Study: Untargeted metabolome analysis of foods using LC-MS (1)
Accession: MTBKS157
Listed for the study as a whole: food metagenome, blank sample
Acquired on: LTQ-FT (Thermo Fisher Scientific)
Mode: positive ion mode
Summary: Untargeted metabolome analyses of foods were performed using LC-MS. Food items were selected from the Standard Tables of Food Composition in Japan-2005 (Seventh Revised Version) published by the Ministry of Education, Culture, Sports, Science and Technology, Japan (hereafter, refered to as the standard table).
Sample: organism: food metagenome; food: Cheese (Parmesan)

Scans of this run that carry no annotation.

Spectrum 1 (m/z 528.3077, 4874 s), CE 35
BEGIN PEAKS
387.380 82
388.334 100
510.314 6
511.300 5
END PEAKS

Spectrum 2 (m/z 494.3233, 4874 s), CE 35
BEGIN PEAKS
184.076 94
394.023 6
395.164 10
466.310 17
476.354 100
END PEAKS

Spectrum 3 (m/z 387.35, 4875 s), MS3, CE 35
BEGIN PEAKS
116.999 31
118.937 53
131.061 100
133.065 71
135.076 31
143.017 69
144.997 94
146.979 56
157.023 39
161.070 46
171.052 29
173.005 67
175.181 31
183.218 34
185.120 44
189.164 43
199.195 46
201.261 29
213.226 35
225.264 33
285.530 44
313.411 38
END PEAKS

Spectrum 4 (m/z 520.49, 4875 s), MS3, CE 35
BEGIN PEAKS
236.281 3
247.255 3
252.565 4
264.285 100
282.438 5
313.512 4
490.719 4
502.411 39
END PEAKS

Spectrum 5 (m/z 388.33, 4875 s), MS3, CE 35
BEGIN PEAKS
117.847 90
131.081 56
132.991 40
138.100 75
143.283 100
145.055 39
159.015 81
163.140 60
168.813 65
171.129 53
172.175 41
184.192 67
185.021 63
189.445 51
190.192 46
196.197 52
214.155 79
221.031 68
228.378 71
253.238 45
314.465 51
328.220 41
END PEAKS

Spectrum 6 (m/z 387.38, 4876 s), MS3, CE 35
BEGIN PEAKS
118.839 32
120.888 23
122.937 41
133.072 20
134.744 54
145.185 51
146.781 42
155.385 36
157.190 95
159.031 23
161.343 59
167.460 21
171.025 83
173.023 100
175.221 48
183.097 55
199.347 30
199.989 22
211.211 17
237.345 27
259.011 28
331.287 39
END PEAKS

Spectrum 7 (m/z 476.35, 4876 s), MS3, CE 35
BEGIN PEAKS
392.565 3
417.405 100
458.303 5
END PEAKS

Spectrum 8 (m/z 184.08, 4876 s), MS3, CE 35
BEGIN PEAKS
85.923 100
125.000 19
END PEAKS

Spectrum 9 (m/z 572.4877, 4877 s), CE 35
BEGIN PEAKS
311.266 3
327.323 64
355.246 16
383.344 33
411.385 21
439.427 100
END PEAKS

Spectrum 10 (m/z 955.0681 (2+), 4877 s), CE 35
BEGIN PEAKS
622.337 10
664.943 13
682.846 28
801.016 11
810.152 23
818.930 100
864.839 7
937.217 16
1011.523 6
1140.649 11
1207.764 18
1243.659 21
1283.746 11
1364.715 28
1395.706 12
1479.862 30
1515.899 7
1636.916 50
1667.988 23
1837.497 6
1884.095 18
1886.526 10
END PEAKS

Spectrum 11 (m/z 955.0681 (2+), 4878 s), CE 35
BEGIN PEAKS
412.270 12
622.587 19
683.199 40
800.821 13
810.560 34
818.992 75
819.702 100
882.963 13
937.654 24
1207.684 14
1364.606 21
1365.763 20
1397.714 17
1479.916 21
1480.753 19
1481.761 22
1637.321 42
1638.099 30
1638.973 17
1669.791 11
1859.167 12
1905.366 46
END PEAKS

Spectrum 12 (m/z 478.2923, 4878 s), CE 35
BEGIN PEAKS
337.369 100
460.256 70
END PEAKS
